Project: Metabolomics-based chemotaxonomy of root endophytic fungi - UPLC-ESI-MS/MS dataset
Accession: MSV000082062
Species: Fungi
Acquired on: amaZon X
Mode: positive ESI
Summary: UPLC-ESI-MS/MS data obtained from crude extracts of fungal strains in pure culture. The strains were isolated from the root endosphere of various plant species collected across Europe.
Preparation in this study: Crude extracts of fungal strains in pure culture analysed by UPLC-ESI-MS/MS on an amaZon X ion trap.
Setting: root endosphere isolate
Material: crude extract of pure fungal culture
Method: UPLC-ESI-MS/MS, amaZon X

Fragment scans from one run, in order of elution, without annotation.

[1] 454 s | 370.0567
282.207/2 283.074/2 308.335/3 310.388/2 328.938/4 334.344/21 335.269/6 344.937/2
350.293/57 351.315/20 352.307/100 353.330/26

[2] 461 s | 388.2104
314.239/12 315.258/5 326.323/5 334.327/4 350.338/3 351.353/3 352.297/100 353.307/19
368.305/25 369.375/9 370.311/90 370.893/3 371.317/20

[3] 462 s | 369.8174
296.169/5 308.288/4 310.253/2 334.217/3 340.322/5 350.305/100 351.279/15 352.272/78
353.327/19

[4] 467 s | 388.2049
314.300/14 315.268/4 326.302/6 334.331/3 350.296/4 352.326/100 353.318/30 368.329/33
369.377/10 370.304/78 371.302/16

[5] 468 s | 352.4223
108.999/2 121.123/2 149.117/2 151.106/2 163.174/4 177.175/5 187.029/2 191.099/3
205.261/2 212.094/3 240.180/2 241.139/2 268.166/4 275.293/24 278.219/4 288.108/2
290.004/2 292.307/26 293.240/5 294.184/3 295.138/2 296.239/3 306.970/2 309.157/3
310.295/37 311.315/5 314.953/2 318.302/3 328.304/3 333.222/6 333.837/3 334.298/100
335.229/10 336.259/8

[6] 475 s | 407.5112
143.034/4 193.147/2 203.004/100 208.210/2 294.228/3 305.331/2 320.209/2 335.022/3
336.195/5 337.366/3 338.204/5 346.147/2 364.212/55 365.246/21 366.990/2 378.241/6
389.193/5 390.172/4 391.403/2

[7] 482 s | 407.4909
203.036/100 204.016/8 223.007/3 238.903/2 240.132/3 263.226/2 265.225/4 267.101/6
275.188/3 280.121/4 293.027/2 293.230/3 295.238/2 296.197/3 317.951/4 320.169/3
321.095/2 322.202/8 323.161/5 325.118/3 334.085/3 336.231/59 337.161/7 338.191/3
339.116/2 350.202/3 364.275/35 365.264/3 370.273/2 371.237/2 379.253/2 388.344/3
389.250/15 389.792/3 390.283/16 391.204/7

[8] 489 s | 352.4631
135.163/3 149.106/3 163.112/2 177.223/4 198.057/3 205.181/4 224.183/4 226.102/3
228.098/3 241.298/9 242.206/3 264.071/3 273.257/3 274.222/15 275.251/21 278.310/4
282.192/7 283.196/2 289.036/2 292.311/32 293.289/12 296.262/6 297.203/2 309.373/11
310.334/33 311.269/5 333.244/12 334.265/100 335.213/8

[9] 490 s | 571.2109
496.022/2 497.032/3 508.156/3 510.965/20 511.047/3 511.989/14 512.995/3 513.944/2
521.001/15 521.966/17 522.952/11 523.978/5 525.016/28 526.006/8 528.018/3 538.983/21
540.005/13 540.980/13 543.054/3 551.415/2 552.283/2 552.994/100 553.985/45 554.974/24
555.967/89 556.970/29 558.026/7

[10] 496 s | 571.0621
332.169/2 334.077/3 471.232/2 508.206/3 509.288/8 510.265/5 510.991/29 511.984/10
512.958/5 514.203/3 521.990/2 523.012/3 524.039/3 525.034/6 525.952/3 531.141/4
535.144/3 539.013/39 539.968/17 541.035/41 542.017/13 551.193/6 552.244/4 553.016/36
553.954/12 555.012/62 555.994/100 556.994/30 558.014/10 569.226/5

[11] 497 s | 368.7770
254.196/2 256.215/3 273.197/8 275.214/2 283.188/2 291.154/2 293.140/4 307.290/4
308.272/4 310.307/3 311.287/2 321.213/2 323.144/2 324.117/3 325.111/2 326.323/7
332.243/3 337.207/7 349.204/15 350.274/100 351.215/10 351.353/2 352.313/30

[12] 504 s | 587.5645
285.046/2 303.019/5 304.067/2 313.052/4 331.015/57 332.013/15 333.051/4 391.282/9
409.267/42 427.275/57 522.811/3 526.997/21 528.024/6 529.015/4 531.006/2 542.099/2
554.949/100 555.936/29 556.967/2 558.960/4 568.187/2 569.142/6 570.337/2 571.384/3

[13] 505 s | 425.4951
159.083/7 174.049/8 183.093/8 193.110/6 231.110/8 245.163/57 255.147/16 257.146/10
267.080/12 269.123/7 277.211/6 283.139/9 285.158/9 295.143/10 297.116/10 301.157/8
309.115/6 311.163/12 312.114/9 313.076/6 323.151/11 325.090/6 327.125/8 337.150/17
339.191/8 341.221/23 365.237/15 380.268/7 389.269/17 390.260/17 391.289/9 397.284/15
406.319/25 407.235/100 408.217/53 409.274/28

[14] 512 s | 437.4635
156.991/6 159.116/3 161.053/3 162.084/4 167.053/4 181.084/7 189.241/5 216.928/4
243.037/20 254.053/4 255.129/4 277.119/5 280.178/6 285.135/7 295.084/5 297.119/4
303.050/100 304.127/35 319.045/5 322.771/3 339.122/5 349.086/4 350.303/3 377.066/12
382.084/4 390.158/18 391.128/5 393.170/4 403.374/5 407.099/9 409.100/9 417.223/4
418.379/8 419.293/7 420.319/12 421.248/25

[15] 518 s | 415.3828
115.089/2 117.102/2 119.133/100 120.163/9 127.100/11 133.091/18 145.020/5 213.114/3
247.063/7 251.193/2 259.106/3 270.178/2 277.018/8 278.084/4 279.074/6 295.058/30
296.167/2 301.135/2 347.071/5 378.393/3 395.267/3 396.124/9 396.319/8 397.170/17
398.341/9 399.079/2 407.311/2

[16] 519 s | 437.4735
161.112/50 198.084/13 243.035/20 253.207/18 257.071/14 264.991/12 267.236/14 269.072/14
277.167/18 292.995/12 303.107/96 304.159/35 315.097/12 322.022/12 335.174/13 348.978/13
350.135/13 351.221/21 354.266/20 367.245/14 378.039/18 390.099/18 391.172/24 392.206/15
392.483/18 396.977/12 400.165/22 401.196/17 417.154/13 418.293/63 419.215/100 419.367/19
420.288/43 421.111/28 421.344/63 429.334/21

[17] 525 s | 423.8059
209.082/3 215.112/2 249.120/3 251.222/2 267.172/100 268.129/21 269.182/5 387.211/6
388.257/2 405.264/40 406.238/15 407.213/4

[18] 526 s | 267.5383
181.046/3 189.002/10 193.112/8 194.173/6 205.008/7 207.097/12 208.081/4 220.123/9
221.150/2 227.073/4 234.098/6 248.005/4 249.156/100 250.126/16 251.119/13

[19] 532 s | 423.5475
174.094/3 195.092/3 199.085/2 225.061/2 235.172/2 239.164/3 240.126/2 247.109/3
249.169/5 250.186/4 251.100/3 253.201/3 254.051/2 267.151/100 268.151/14 269.126/3
275.093/2 279.133/3 281.173/3 297.161/2 310.258/4 311.208/4 325.186/3 349.178/3
359.228/2 363.223/2 377.161/4 378.179/3 387.218/10 389.027/2 395.285/2 404.200/5
404.895/2 405.257/57 406.230/14 407.237/11

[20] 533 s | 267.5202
139.084/6 142.997/13 175.010/7 180.991/5 182.115/5 189.004/24 191.178/7 193.038/9
205.100/31 206.020/8 207.089/33 208.164/6 210.084/5 219.000/10 220.034/13 221.117/5
222.147/7 248.052/19 249.134/100 249.830/5 250.159/19 251.102/7

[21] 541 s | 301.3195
115.145/3 130.053/2 139.041/5 171.114/3 199.050/8 199.961/3 201.055/7 210.084/4
212.025/7 212.996/5 214.207/3 215.099/6 218.896/2 227.124/81 228.122/33 228.779/2
230.210/3 240.067/24 241.197/12 245.120/6 246.206/2 254.210/3 255.145/24 256.281/13
257.102/8 257.214/3 258.144/50 259.084/5 259.843/4 266.332/9 277.959/3 282.204/16
283.175/100 284.185/25 284.959/4 288.084/3

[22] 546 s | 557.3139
511.065/4 513.070/5 525.021/38 526.011/33 527.013/10 539.041/100 539.995/30 541.019/8

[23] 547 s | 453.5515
165.170/2 175.120/100 176.122/17 201.144/2 238.068/23 254.014/5 261.084/3 263.210/3
264.145/5 265.094/8 279.181/9 282.121/6 311.269/5 312.319/3 329.116/2 351.109/4
366.311/5 384.968/3 391.106/3 392.113/3 394.208/6 395.196/3 406.912/3 408.145/3
416.348/5 416.935/3 418.397/4 419.283/10 420.872/3 433.825/2 434.249/12 435.294/12
436.264/15 436.496/6 437.250/32 438.058/3

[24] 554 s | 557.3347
273.032/3 287.041/6 497.067/2 513.095/6 525.051/41 526.012/39 527.037/11 539.010/100
540.005/36 541.044/10

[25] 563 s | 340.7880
105.112/4 109.084/5 125.110/4 137.177/3 155.118/100 200.157/25 210.085/5 216.991/5
221.178/3 251.194/5 253.928/5 261.741/4 270.960/4 277.072/7 283.007/5 284.087/4
285.178/3 296.169/5 297.772/5 301.369/3 312.297/33 313.289/11 315.772/3 321.067/9
321.260/4 322.350/16 323.321/4 333.103/5 338.953/4

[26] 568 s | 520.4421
184.051/100 185.077/4 502.292/85 503.301/32 504.282/5

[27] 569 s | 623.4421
293.147/6 316.991/6 351.082/11 369.103/40 370.065/11 408.203/6 409.023/5 422.491/8
423.165/100 424.164/27 425.245/11 441.092/6 460.053/5 477.257/43 477.447/5 478.131/12
479.023/8 489.041/11 495.181/62 496.189/16 532.328/5 551.182/84 552.205/36 558.084/5
569.150/70 570.215/23 571.156/10 576.154/7 587.431/5 603.174/12 604.716/9 605.250/15
606.173/6 606.543/5 607.134/9 612.803/7

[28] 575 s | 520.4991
184.064/27 502.294/100 503.295/34 504.302/5

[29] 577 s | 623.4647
327.120/28 349.198/23 369.151/25 423.155/100 477.122/29 478.177/21 486.223/27 488.159/24
495.168/59 496.211/40 515.143/22 538.237/26 551.105/60 553.974/23 560.007/24 561.223/28
569.116/35 570.133/21 576.238/35 576.657/21 577.709/21 578.208/37 579.193/33 580.176/25
586.336/22 588.216/25 590.680/23 600.080/22 600.463/22 604.178/75 604.372/53 604.529/39
605.190/84 605.941/27 606.375/89 607.336/46

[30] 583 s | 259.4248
161.101/49 162.084/24 173.130/15 175.173/15 179.115/9 189.059/100 190.107/35 202.170/67
203.073/40 216.980/17 218.046/17 231.179/15 233.185/40 235.865/52 236.986/17 239.835/16
240.201/21 241.107/27 241.812/10 243.184/57 256.927/12
